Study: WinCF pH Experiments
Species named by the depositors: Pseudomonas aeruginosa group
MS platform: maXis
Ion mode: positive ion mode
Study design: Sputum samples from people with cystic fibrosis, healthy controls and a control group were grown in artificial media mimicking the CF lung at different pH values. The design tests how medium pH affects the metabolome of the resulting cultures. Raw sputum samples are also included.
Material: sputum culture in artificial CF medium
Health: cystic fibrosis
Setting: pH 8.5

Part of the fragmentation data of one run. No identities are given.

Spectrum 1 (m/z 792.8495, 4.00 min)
#m/z	rel_int
87.097	11
159.057	8
211.151	11
217.120	9
229.153	100
229.188	13
230.160	26
235.141	7
245.080	11
299.175	8
328.222	10
350.128	8
375.311	10
444.214	9
455.233	14
462.301	11
493.131	8
507.747	9
520.245	8
542.229	9
559.235	20
560.236	10
565.020	10
584.220	13
586.213	9
641.517	8
674.278	9
677.264	8
681.230	9
699.237	9
700.996	8
709.151	9
721.229	8
770.324	11
770.421	8
787.367	10

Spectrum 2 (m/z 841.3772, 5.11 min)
#m/z	rel_int
155.076	6
211.116	6
228.137	10
246.155	6
256.137	9
259.028	8
267.153	8
286.108	8
338.249	8
351.218	7
414.278	7
415.222	8
417.200	6
429.119	8
430.302	8
435.218	6
437.192	100
438.191	17
439.194	12
440.680	6
448.312	8
490.300	7
504.266	11
510.287	12
513.271	7
537.122	7
545.209	7
585.866	8
591.920	8
632.835	9
667.152	6
688.786	7
695.186	8
707.351	7
727.407	6
744.154	8

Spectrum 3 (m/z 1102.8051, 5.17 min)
#m/z	rel_int
164.921	6
165.057	8
281.137	6
302.371	6
307.184	6
351.230	6
354.942	8
356.172	7
356.964	6
417.188	7
538.927	9
540.916	50
541.916	19
542.910	51
543.913	14
544.908	6
545.916	12
547.101	6
560.895	86
561.128	6
561.896	11
562.895	100
563.900	15
564.894	47
565.020	6
565.891	9
578.131	6
578.899	6
582.887	6
692.841	7
716.267	7
781.518	6
793.041	8
988.833	6
989.396	10
992.086	7

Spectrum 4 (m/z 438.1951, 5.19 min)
#m/z	rel_int
86.093	28
95.083	30
120.088	33
149.032	50
204.057	42
241.160	28
244.089	31
251.126	31
259.092	30
285.103	40
302.848	54
303.128	34
304.126	37
314.946	42
316.203	33
338.213	19
354.942	30
368.312	29
392.182	33
420.304	44
435.700	28
438.195	100

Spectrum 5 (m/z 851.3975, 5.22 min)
#m/z	rel_int
119.089	11
120.964	9
188.146	9
204.079	8
288.287	8
307.219	8
415.797	10
417.220	10
431.282	8
437.194	100
437.465	8
437.686	9
438.191	30
455.174	15
478.954	10
485.068	12
505.197	9
522.009	9
522.922	9
523.013	10
551.018	12
551.148	9
556.261	11
556.847	9
582.089	9
609.925	10
624.249	10
634.828	9
640.007	14
672.354	9
699.281	9
710.305	10
757.811	8
759.043	10
766.300	10
808.007	9

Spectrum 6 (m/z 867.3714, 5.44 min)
#m/z	rel_int
143.119	10
170.079	12
217.114	9
222.878	10
269.011	10
278.151	9
314.354	9
323.026	10
329.042	17
329.175	15
369.102	12
389.243	9
393.262	9
404.868	8
431.082	12
432.069	13
437.201	12
453.169	100
454.168	24
501.224	9
515.218	9
529.964	9
532.149	11
559.086	10
581.185	10
605.541	12
639.957	10
642.992	10
650.763	10
651.077	13
672.137	11
683.107	11
702.886	11
719.110	9
755.203	9
858.017	11

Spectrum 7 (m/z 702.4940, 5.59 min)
#m/z	rel_int
163.149	5
184.073	6
202.255	6
223.071	4
234.916	6
260.848	4
271.184	5
286.168	5
286.929	5
288.289	100
289.293	20
290.307	4
302.962	7
304.289	5
308.234	4
319.112	6
326.878	5
333.074	6
348.192	4
352.923	5
377.212	4
380.055	6
393.183	6
423.157	5
432.842	4
437.186	19
438.185	5
489.069	6
520.874	4
522.277	4
560.013	5
589.128	5
590.258	5
605.138	5
635.249	4
651.828	4

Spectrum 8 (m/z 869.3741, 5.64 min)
#m/z	rel_int
156.046	8
187.054	7
225.751	11
260.842	7
262.795	7
266.173	8
273.158	8
274.082	10
282.128	9
293.175	8
321.246	7
326.354	6
341.342	7
379.238	10
383.255	8
391.294	6
394.106	7
412.117	8
431.491	6
437.195	67
438.197	22
439.197	16
452.278	8
453.168	100
454.179	20
454.254	14
455.175	27
473.303	6
501.202	7
527.848	7
554.266	7
568.138	7
571.237	7
582.202	7
605.574	7
621.229	9

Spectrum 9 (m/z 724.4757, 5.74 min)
#m/z	rel_int
100.047	17
135.083	14
184.073	13
184.111	12
274.089	12
296.332	19
306.286	10
306.860	17
309.058	12
313.202	10
313.358	74
316.133	12
351.081	12
363.040	12
366.978	14
429.062	12
432.979	11
434.187	13
437.193	100
437.270	15
438.196	42
439.202	18
441.917	11
454.199	12
455.874	15
474.224	11
494.279	12
497.196	10
511.171	11
531.118	14
551.088	12
585.083	11
590.080	14
607.321	13
627.448	11
664.256	12

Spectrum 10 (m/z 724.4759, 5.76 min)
#m/z	rel_int
78.873	13
95.085	11
135.093	9
158.907	10
167.039	14
211.148	11
212.166	9
225.814	11
262.895	9
282.141	9
283.026	9
288.294	13
298.828	9
301.918	9
307.177	8
310.205	9
313.360	22
337.150	9
415.076	8
422.136	9
427.166	13
435.858	11
437.150	11
437.194	100
438.196	41
454.229	11
459.003	13
462.972	10
475.203	10
493.175	9
510.959	9
543.137	9
547.943	9
596.145	11
613.362	10
721.314	10

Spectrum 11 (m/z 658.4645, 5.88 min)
#m/z	rel_int
126.056	11
135.079	10
214.119	9
237.127	10
244.089	9
244.264	100
245.096	9
245.264	34
246.274	14
254.122	10
259.172	10
265.136	9
299.179	10
303.222	15
333.158	10
336.818	11
339.245	9
372.950	9
377.088	9
381.214	11
390.987	16
393.104	9
419.237	19
420.247	13
434.954	9
437.185	23
438.190	19
445.103	10
453.170	12
471.078	10
477.289	11
489.122	10
499.996	9
523.036	12
566.997	11
652.250	10

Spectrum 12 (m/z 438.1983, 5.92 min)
#m/z	rel_int
93.064	27
105.071	40
114.060	38
119.080	28
135.081	19
151.077	30
155.084	19
161.127	26
184.988	27
210.118	25
211.154	26
213.108	39
214.090	28
235.019	35
241.098	30
255.168	18
283.167	30
292.185	30
297.201	17
301.190	19
301.746	22
303.115	29
309.184	20
311.172	24
314.861	38
329.114	26
341.177	21
341.228	31
369.679	18
377.301	28
380.043	18
385.862	43
390.853	23
412.229	32
421.213	21
438.196	100

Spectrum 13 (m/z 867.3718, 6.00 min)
#m/z	rel_int
185.077	8
244.263	5
299.853	8
304.861	6
312.277	5
335.211	5
340.010	5
393.104	5
394.303	5
438.218	5
446.915	6
453.167	100
453.224	6
453.263	7
453.393	8
454.170	51
454.283	5
454.321	5
455.167	19
456.171	11
473.916	5
511.952	7
544.268	5
551.830	6
582.177	7
597.485	5
606.992	6
611.339	8
662.611	5
717.288	5
731.127	6
733.365	6
752.049	6
804.546	5
861.024	6
864.463	8

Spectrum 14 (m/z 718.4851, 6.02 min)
#m/z	rel_int
119.079	3
135.079	3
135.907	3
184.077	5
244.903	3
256.264	5
286.111	3
304.284	100
305.286	21
306.307	3
307.261	3
339.254	5
376.174	4
386.976	3
437.194	16
438.198	5
439.198	4
544.996	3
553.077	4
577.519	3
578.518	5
579.516	4

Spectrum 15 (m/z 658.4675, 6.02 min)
#m/z	rel_int
138.047	8
188.083	7
197.022	13
217.140	13
220.994	9
229.289	8
231.092	16
240.099	8
244.262	100
245.102	8
245.267	22
246.268	8
277.151	7
288.345	10
343.074	9
348.066	8
367.031	9
377.200	10
408.002	10
437.193	22
437.286	8
438.195	9
439.133	8
439.200	10
453.187	12
492.085	8
498.801	7
502.498	8
507.124	8
522.095	10
529.122	8
543.318	9
550.906	8
551.120	7
610.848	8
617.331	8

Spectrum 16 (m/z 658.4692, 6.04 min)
#m/z	rel_int
109.096	7
164.922	8
186.074	10
200.140	8
215.176	9
226.250	7
242.210	7
244.101	8
244.229	9
244.262	100
245.268	27
246.269	8
247.186	8
256.151	8
264.276	7
278.125	8
279.233	10
303.115	7
307.128	8
316.316	7
321.157	10
321.200	7
343.126	7
354.183	8
377.177	8
377.211	10
379.118	7
437.191	16
438.190	7
440.043	9
480.997	8
498.411	7
541.115	7
571.184	7
573.143	7
625.855	10

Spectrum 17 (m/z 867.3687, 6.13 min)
#m/z	rel_int
437.195	9
438.207	4
453.168	100
454.171	26
455.169	12

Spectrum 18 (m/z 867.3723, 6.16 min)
#m/z	rel_int
437.197	3
453.169	100
454.172	30
455.172	14
456.173	4

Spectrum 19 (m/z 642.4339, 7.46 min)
#m/z	rel_int
95.083	6
104.103	7
110.095	8
119.082	8
133.088	6
193.127	7
262.765	6
264.264	11
266.263	8
273.924	6
298.069	8
301.142	62
301.181	7
302.145	20
317.204	7
319.224	7
319.257	7
331.136	7
339.230	6
343.240	7
363.188	7
363.254	29
364.283	100
365.228	16
365.286	33
366.287	12
367.290	13
429.255	6
487.282	8
506.350	7
546.352	9
547.354	9
560.234	7
632.666	7
639.410	28
640.411	25

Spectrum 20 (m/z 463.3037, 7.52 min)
#m/z	rel_int
67.008	7
80.055	9
94.022	8
98.980	8
107.082	8
112.111	8
121.062	5
121.097	8
132.103	7
143.079	7
156.073	7
179.157	6
184.104	6
185.077	6
186.086	7
188.080	6
195.113	7
198.059	6
199.087	6
215.086	6
235.160	7
239.164	7
293.100	7
294.311	18
310.310	6
312.318	10
337.150	6
342.210	6
363.256	7
378.186	7
380.260	6
383.165	7
442.360	6
445.359	7
460.827	6
463.303	100

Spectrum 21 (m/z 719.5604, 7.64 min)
#m/z	rel_int
139.063	3
184.072	100
185.075	7
239.238	8
288.990	3
341.316	3
387.113	3
419.176	4
575.486	3
577.518	29
578.524	19
579.543	6
719.564	7

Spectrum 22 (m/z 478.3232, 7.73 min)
#m/z	rel_int
57.088	7
101.069	9
105.071	8
109.103	15
114.092	7
142.046	8
162.125	10
165.126	8
184.071	8
188.113	8
190.070	11
202.051	7
204.145	10
209.122	8
223.195	7
228.143	8
230.247	7
252.088	11
256.255	9
278.125	8
285.137	12
299.061	7
308.307	8
336.975	8
345.264	8
366.418	7
383.188	8
394.330	10
425.446	9
431.267	8
434.258	12
458.283	9
475.211	9
475.293	10
475.328	10
478.322	100

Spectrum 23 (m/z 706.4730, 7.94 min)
#m/z	rel_int
89.058	12
95.087	11
97.098	11
102.061	14
110.950	9
128.025	10
133.088	14
140.077	9
147.078	10
148.935	10
150.070	9
164.932	9
165.090	11
180.177	9
184.072	100
185.077	16
264.266	10
288.217	9
291.229	20
292.236	13
302.139	10
335.261	10
342.048	11
350.254	9
359.371	10
378.301	11
379.354	9
413.308	9
422.234	17
425.229	10
564.547	10
605.566	17
606.563	11
686.530	9
703.582	12
706.469	18

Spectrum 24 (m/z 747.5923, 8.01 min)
#m/z	rel_int
61.938	5
86.100	5
95.087	7
97.097	6
121.101	5
124.994	9
126.060	5
135.079	5
138.057	7
139.965	6
140.082	6
141.826	6
173.079	5
184.072	100
185.074	12
204.082	14
208.212	5
241.052	7
264.270	12
292.304	5
350.278	6
406.272	5
421.289	5
425.220	5
482.325	8
603.532	18
604.539	11
605.550	58
606.556	27
607.545	13
607.564	8
630.618	12
635.650	5
697.375	5
731.553	6
747.600	7

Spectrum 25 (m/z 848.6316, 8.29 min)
#m/z	rel_int
73.937	7
84.039	5
104.111	5
117.088	6
124.999	6
125.129	9
126.053	6
133.083	10
144.063	5
149.131	6
175.088	6
177.117	6
184.072	100
185.076	9
186.074	5
187.084	7
197.221	7
204.085	7
264.258	9
265.162	6
313.269	6
347.310	6
349.265	6
450.368	7
494.569	6
616.585	9
635.604	8
648.622	6
661.609	11
667.647	6
668.586	6
720.508	6
831.596	9
845.692	12
846.704	6
848.643	12

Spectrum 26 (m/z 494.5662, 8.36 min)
#m/z	rel_int
83.901	7
85.098	8
107.090	11
110.070	7
113.062	7
121.093	10
123.120	7
145.076	7
147.997	8
158.038	7
167.086	7
177.114	10
178.078	8
183.103	12
184.073	16
184.162	7
185.099	9
230.244	7
231.138	8
231.213	7
243.130	7
257.303	12
259.166	9
266.805	9
322.208	12
322.369	10
323.344	13
339.124	8
359.247	7
383.212	7
431.453	7
432.424	8
444.373	7
491.278	9
492.321	7
494.565	100

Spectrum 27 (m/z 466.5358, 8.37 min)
#m/z	rel_int
86.096	9
93.070	9
95.087	12
118.084	7
124.086	8
125.011	7
127.113	10
137.096	9
140.070	9
140.099	8
153.124	7
156.145	9
165.121	8
167.078	7
173.018	8
184.070	9
210.092	7
230.096	7
239.096	7
261.134	9
263.168	8
282.314	8
294.321	8
311.270	10
315.313	10
316.702	7
352.333	8
367.324	7
379.144	7
425.221	7
450.149	7
451.343	7
453.352	7
463.310	7
463.357	7
466.532	100

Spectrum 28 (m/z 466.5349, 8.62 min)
#m/z	rel_int
77.035	7
95.950	7
105.073	8
118.080	14
123.087	7
123.114	6
149.020	7
159.020	8
159.120	6
163.147	9
168.105	8
179.114	11
184.069	9
212.230	6
224.001	6
225.175	7
240.267	6
242.285	10
243.282	7
254.315	6
255.296	6
257.167	9
264.260	7
294.309	6
316.143	9
322.316	6
331.158	6
365.118	7
397.075	7
399.873	7
408.738	7
410.290	6
412.274	8
423.951	7
464.295	7
466.535	100

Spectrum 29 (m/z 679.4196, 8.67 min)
#m/z	rel_int
85.113	18
118.082	12
120.086	13
124.084	15
124.998	20
133.088	15
139.075	14
165.116	13
180.140	16
184.071	100
204.089	12
245.047	13
247.111	12
275.163	13
278.281	14
282.281	12
286.302	14
292.303	12
310.388	17
319.263	12
329.320	13
335.284	12
337.271	13
338.206	14
345.241	13
359.101	12
363.278	15
375.279	24
376.294	12
377.307	13
398.273	13
495.491	12
632.627	20
653.632	13
677.397	13
679.414	47

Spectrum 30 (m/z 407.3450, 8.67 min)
#m/z	rel_int
89.058	9
103.063	8
107.083	8
111.118	10
119.084	9
133.060	11
133.082	14
135.028	7
135.116	9
159.122	11
177.114	7
179.858	8
184.073	62
185.071	8
195.124	10
196.125	9
205.157	9
228.183	8
264.268	49
264.302	11
265.278	8
275.235	8
277.234	8
290.222	7
311.201	8
332.759	8
363.253	8
366.145	8
367.220	9
371.302	10
391.339	10
405.169	9
405.212	8
405.259	8
405.290	11
407.342	100
